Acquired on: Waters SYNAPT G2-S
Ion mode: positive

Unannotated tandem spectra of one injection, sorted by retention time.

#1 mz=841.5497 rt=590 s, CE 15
1. 837.7236(46)
2. 830.0732(59)
3. 829.3663(67)
4. 820.2166(65)
5. 813.1811(100)
6. 801.6790(52)
7. 786.6718(44)
8. 762.4450(79)
9. 752.7045(43)
10. 750.1951(54)
11. 748.6647(54)
12. 722.6052(64)
13. 714.8949(43)
14. 709.4800(83)
15. 699.5964(55)
16. 695.0227(56)
17. 627.3633(40)
18. 616.0473(62)
19. 129.1012(58)
20. 120.0806(62)
21. 86.0957(39)
22. 84.0800(52)

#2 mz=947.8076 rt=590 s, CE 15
1. 943.5254(69)
2. 939.9105(33)
3. 930.4830(52)
4. 927.6313(29)
5. 910.2537(57)
6. 909.2198(31)
7. 905.7505(47)
8. 881.5638(50)
9. 879.0343(81)
10. 871.7797(34)
11. 863.4480(32)
12. 859.8366(33)
13. 852.7231(29)
14. 851.6068(55)
15. 844.7180(34)
16. 806.1367(100)
17. 792.7188(46)
18. 723.3853(31)
19. 665.7617(33)
20. 565.5099(39)
21. 110.0708(31)
22. 70.0653(36)

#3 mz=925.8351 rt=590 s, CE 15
1. 923.7004(49)
2. 922.9129(51)
3. 922.5609(44)
4. 922.3676(61)
5. 913.7996(36)
6. 912.7034(33)
7. 910.0577(33)
8. 908.7508(59)
9. 902.9791(56)
10. 901.4473(36)
11. 886.0684(35)
12. 883.9848(100)
13. 881.1906(82)
14. 866.6592(90)
15. 849.9807(32)
16. 810.0869(38)
17. 807.9689(35)
18. 781.3997(61)
19. 777.3913(42)
20. 748.5618(61)
21. 700.8383(38)
22. 637.0803(50)

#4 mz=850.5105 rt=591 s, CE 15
1. 847.7983(72)
2. 845.6114(91)
3. 842.4889(52)
4. 833.7609(76)
5. 833.0227(56)
6. 814.7672(88)
7. 808.9045(46)
8. 799.2222(40)
9. 795.0062(45)
10. 794.3522(58)
11. 793.7037(55)
12. 791.9956(96)
13. 778.7836(40)
14. 764.7388(38)
15. 727.3957(54)
16. 712.9391(100)
17. 687.9582(40)
18. 686.5270(66)
19. 556.7988(53)
20. 182.8803(46)
21. 112.9155(38)
22. 65.9051(95)

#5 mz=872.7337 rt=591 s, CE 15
1. 870.7595(33)
2. 868.4427(22)
3. 865.9474(54)
4. 862.1773(31)
5. 842.1871(33)
6. 837.0765(37)
7. 836.6916(37)
8. 824.1091(32)
9. 821.9480(25)
10. 818.4272(22)
11. 817.6268(36)
12. 807.0167(58)
13. 795.4309(22)
14. 784.6623(26)
15. 783.5361(23)
16. 770.4986(22)
17. 766.3041(22)
18. 761.5460(31)
19. 755.6899(23)
20. 532.2432(21)
21. 172.1241(100)
22. 160.0651(34)

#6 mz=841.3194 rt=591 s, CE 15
1. 839.3301(56)
2. 838.9631(100)
3. 836.9562(52)
4. 824.9930(78)
5. 822.2018(48)
6. 818.8524(51)
7. 801.5744(54)
8. 801.0804(84)
9. 773.9697(47)
10. 773.7143(58)
11. 771.9921(48)
12. 761.0890(77)
13. 752.1307(52)
14. 699.0580(54)
15. 686.1774(81)
16. 665.8818(45)
17. 631.4034(50)
18. 613.8200(92)
19. 588.7661(67)
20. 136.0768(46)
21. 129.1020(70)
22. 84.0807(93)

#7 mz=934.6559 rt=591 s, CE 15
1. 931.3455(39)
2. 924.4908(28)
3. 923.1990(30)
4. 922.9532(41)
5. 916.7093(26)
6. 910.8619(26)
7. 904.4906(100)
8. 903.1548(30)
9. 883.7986(72)
10. 872.6099(31)
11. 825.8745(27)
12. 824.2024(34)
13. 793.1392(22)
14. 781.0443(70)
15. 775.6636(27)
16. 765.5291(26)
17. 697.3608(30)
18. 689.7681(52)
19. 676.7264(25)
20. 631.4950(26)
21. 129.1021(31)
22. 113.8549(43)

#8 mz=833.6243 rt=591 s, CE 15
1. 823.1143(45)
2. 820.5204(100)
3. 816.6205(68)
4. 811.0472(63)
5. 810.0134(62)
6. 802.9888(45)
7. 799.1627(59)
8. 796.9246(67)
9. 784.9625(45)
10. 781.0482(54)
11. 779.9184(54)
12. 767.8599(49)
13. 765.0239(43)
14. 754.6616(53)
15. 752.1846(68)
16. 733.1340(48)
17. 730.3541(93)
18. 706.1341(46)
19. 666.9964(99)
20. 634.3213(43)
21. 578.2442(43)
22. 129.1021(86)

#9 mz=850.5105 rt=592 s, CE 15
1. 848.7457(31)
2. 846.1779(37)
3. 829.9457(43)
4. 826.4222(43)
5. 826.0864(27)
6. 814.9492(100)
7. 807.9751(40)
8. 796.0233(35)
9. 773.4135(40)
10. 767.2287(33)
11. 732.0925(38)
12. 712.0215(45)
13. 698.9138(60)
14. 668.9708(40)
15. 648.3635(27)
16. 629.7712(27)
17. 551.9075(35)
18. 407.2085(27)
19. 240.1170(26)
20. 129.1013(32)
21. 86.0953(58)
22. 84.0439(41)

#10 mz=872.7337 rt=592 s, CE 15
1. 870.3151(50)
2. 866.5746(61)
3. 862.4342(58)
4. 858.6125(60)
5. 844.6702(60)
6. 840.7598(86)
7. 838.8419(56)
8. 833.0647(64)
9. 805.2191(94)
10. 798.2921(81)
11. 794.3673(61)
12. 777.4058(100)
13. 741.7154(51)
14. 738.9357(65)
15. 735.1500(77)
16. 731.3919(49)
17. 685.0643(54)
18. 598.7945(53)
19. 538.4095(57)
20. 510.7436(65)
21. 215.0488(53)
22. 120.0805(69)

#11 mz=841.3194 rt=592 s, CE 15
1. 838.9150(100)
2. 837.2176(57)
3. 833.5002(56)
4. 829.2303(35)
5. 828.8903(41)
6. 821.3203(33)
7. 815.3664(48)
8. 806.2368(54)
9. 798.9921(64)
10. 797.7502(54)
11. 776.8048(43)
12. 755.5624(53)
13. 755.4797(37)
14. 742.3736(89)
15. 725.0071(39)
16. 721.4480(69)
17. 688.1833(33)
18. 684.4617(41)
19. 682.1702(35)
20. 533.2776(32)
21. 129.1016(37)
22. 84.0811(31)

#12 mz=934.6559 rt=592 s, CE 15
1. 932.6597(54)
2. 923.9944(51)
3. 910.9261(49)
4. 909.2524(100)
5. 899.9715(45)
6. 895.3054(42)
7. 885.4276(43)
8. 880.8934(84)
9. 875.3414(39)
10. 868.9418(41)
11. 858.1390(45)
12. 840.7189(52)
13. 839.8649(61)
14. 820.1132(58)
15. 797.8373(87)
16. 796.0333(64)
17. 787.2914(42)
18. 765.0096(72)
19. 729.3669(70)
20. 724.2631(50)
21. 479.7726(47)
22. 183.1150(38)
